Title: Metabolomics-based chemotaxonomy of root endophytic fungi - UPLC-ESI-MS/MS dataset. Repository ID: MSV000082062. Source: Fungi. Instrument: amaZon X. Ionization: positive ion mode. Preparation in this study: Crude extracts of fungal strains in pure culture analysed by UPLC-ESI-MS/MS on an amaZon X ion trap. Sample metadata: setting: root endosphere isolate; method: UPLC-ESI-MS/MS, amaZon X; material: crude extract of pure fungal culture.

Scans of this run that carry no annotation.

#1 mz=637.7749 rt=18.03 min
632.647: 11
620.114: 11
619.619: 13
619.265: 13
618.087: 12
617.191: 11
616.914: 11
605.208: 10
603.497: 13
601.317: 11
563.616: 11
427.405: 10
391.032: 12
360.167: 26
359.201: 100
358.252: 15
357.206: 51
353.076: 24
337.161: 27
335.190: 41
303.163: 15
301.109: 65

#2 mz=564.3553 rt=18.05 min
548.198: 3
547.204: 3
546.219: 7
530.569: 3
529.337: 6
517.268: 2
458.866: 2
396.131: 3
395.052: 4
394.172: 15
373.150: 3
340.068: 21
339.090: 17
338.143: 100
337.258: 14
336.093: 7
320.140: 3
279.174: 4
267.972: 3
229.020: 5
228.095: 4
227.107: 19

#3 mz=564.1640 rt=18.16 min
562.391: 7
554.120: 15
553.431: 8
543.564: 7
542.088: 14
540.388: 8
535.432: 8
529.336: 10
394.124: 7
340.108: 31
339.102: 29
338.112: 100
337.143: 37
336.101: 20
317.006: 9
280.241: 7
279.277: 8
279.100: 7
243.132: 8
242.022: 8
228.043: 8
227.118: 44

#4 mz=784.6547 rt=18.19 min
767.328: 100
766.394: 71
765.731: 42
765.325: 71
764.384: 31
759.639: 35
750.085: 46
748.184: 32
744.452: 30
739.188: 33
738.891: 55
736.398: 45
736.194: 47
727.241: 35
668.311: 45
580.497: 37
527.601: 33
503.459: 30
477.804: 28
475.866: 38
473.272: 32
357.171: 35

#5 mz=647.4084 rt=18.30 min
630.423: 14
629.545: 16
615.491: 7
614.053: 7
601.218: 12
600.221: 11
599.826: 7
592.255: 7
591.248: 32
571.277: 10
568.086: 7
547.599: 7
538.554: 8
488.171: 8
442.153: 16
441.223: 100
413.221: 7
386.151: 12
385.222: 22
347.027: 8
329.137: 13
291.026: 18

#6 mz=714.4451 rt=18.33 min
682.716: 5
672.274: 5
669.288: 51
668.937: 7
668.306: 100
667.377: 6
666.331: 12
409.130: 6
408.152: 14
407.098: 6
406.040: 17
388.103: 5
378.109: 6
377.134: 4
376.129: 9
359.702: 3
335.100: 10
334.115: 31
333.071: 25
332.078: 29
331.084: 6
330.042: 5

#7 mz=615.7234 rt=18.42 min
598.400: 27
597.423: 100
579.477: 9
568.550: 6
554.671: 6
545.344: 6
542.392: 8
541.378: 18
531.360: 13
523.356: 18
505.399: 8
491.357: 9
490.324: 6
355.248: 5
339.302: 8
337.246: 11
335.317: 5
299.163: 5
297.199: 8
281.110: 5
272.243: 5
243.129: 6

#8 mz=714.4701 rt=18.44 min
704.428: 9
695.498: 3
694.418: 4
690.765: 3
669.265: 40
668.288: 100
667.320: 5
666.313: 10
665.828: 3
639.434: 3
408.102: 6
407.861: 8
407.141: 6
406.111: 9
378.108: 6
376.164: 4
335.029: 7
334.161: 22
333.118: 25
332.114: 28
331.089: 4
330.064: 5

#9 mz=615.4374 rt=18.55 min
598.511: 48
598.232: 24
597.763: 14
597.421: 100
579.482: 20
574.625: 11
567.720: 24
555.608: 15
554.601: 24
553.631: 29
553.432: 16
541.330: 28
531.268: 21
525.501: 14
523.321: 34
506.411: 20
446.797: 12
413.345: 11
339.270: 14
334.134: 21
297.151: 17
219.055: 13

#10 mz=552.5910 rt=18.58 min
523.459: 16
522.918: 12
507.689: 13
506.814: 9
498.580: 11
496.385: 11
495.964: 9
495.493: 9
494.091: 13
493.312: 13
492.974: 16
492.684: 23
492.248: 12
491.836: 38
491.224: 16
490.807: 15
490.211: 12
476.195: 11
455.117: 29
362.945: 10
361.863: 100
359.758: 11

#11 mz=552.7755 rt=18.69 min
550.375: 9
532.070: 9
525.631: 10
524.648: 10
524.086: 18
523.510: 18
523.160: 15
496.508: 24
496.264: 9
495.780: 9
495.339: 16
494.882: 18
493.956: 12
492.409: 15
492.022: 18
491.708: 15
491.243: 24
490.852: 10
490.599: 8
455.241: 34
362.880: 16
361.847: 100

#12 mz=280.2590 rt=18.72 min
277.826: 3
275.938: 2
258.004: 2
252.826: 2
252.046: 5
251.854: 2
249.104: 3
248.079: 3
245.270: 2
230.181: 3
217.058: 3
188.003: 4
182.030: 12
180.006: 100
153.968: 3
153.041: 10
150.001: 4
148.041: 3
123.019: 4
120.036: 5

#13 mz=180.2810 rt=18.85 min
162.021: 2
160.920: 100
159.877: 12
158.874: 24
155.926: 5
152.985: 27
147.928: 11
135.115: 12
123.022: 5
120.023: 17

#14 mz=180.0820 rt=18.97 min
177.927: 3
176.834: 15
162.115: 14
160.908: 27
159.870: 100
158.977: 28
155.926: 5
152.994: 22
134.020: 5
119.993: 19

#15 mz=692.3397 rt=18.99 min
690.645: 50
690.363: 42
684.555: 60
670.648: 41
659.397: 50
647.742: 58
647.404: 47
646.517: 66
630.836: 52
630.336: 48
629.330: 44
622.659: 45
620.084: 59
616.711: 51
607.603: 57
564.207: 40
563.196: 55
558.803: 47
542.943: 43
501.741: 59
350.117: 100
337.803: 45

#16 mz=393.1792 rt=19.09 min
377.221: 9
376.368: 6
373.260: 8
307.054: 7
279.064: 9
269.106: 53
268.097: 100
267.191: 24
259.748: 9
251.094: 10
250.167: 6
249.150: 13
241.054: 8
227.101: 6
226.147: 7
223.991: 7
211.121: 20
199.013: 10
177.105: 8
170.998: 7
148.917: 17
141.175: 6

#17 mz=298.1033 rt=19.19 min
281.049: 11
280.018: 100
181.984: 3
181.021: 5
180.047: 56
153.037: 6
147.980: 3

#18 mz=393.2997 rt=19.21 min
377.152: 12
375.258: 19
354.053: 11
351.084: 18
349.060: 21
335.065: 14
334.198: 12
333.028: 15
323.179: 13
309.121: 12
269.155: 40
268.324: 14
268.127: 100
267.087: 12
251.162: 11
249.094: 17
201.116: 13
198.867: 18
197.031: 17
149.006: 12
125.084: 12
117.022: 12

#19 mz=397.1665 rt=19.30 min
380.252: 25
379.324: 100
377.113: 22
368.697: 17
363.268: 13
350.975: 18
337.394: 14
333.973: 14
312.178: 14
309.117: 12
295.294: 16
288.993: 20
279.303: 13
269.063: 19
253.190: 15
231.258: 19
213.061: 22
201.128: 16
199.158: 12
191.084: 12
173.059: 25
125.084: 13

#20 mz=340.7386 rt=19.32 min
328.209: 9
323.139: 13
322.082: 100
306.866: 12
296.085: 11
295.149: 19
293.783: 18
285.226: 14
283.122: 16
278.934: 10
277.940: 9
277.081: 35
265.315: 16
252.928: 13
249.990: 15
247.141: 27
221.959: 11
213.241: 9
206.147: 9
190.959: 16
123.084: 19
117.149: 9
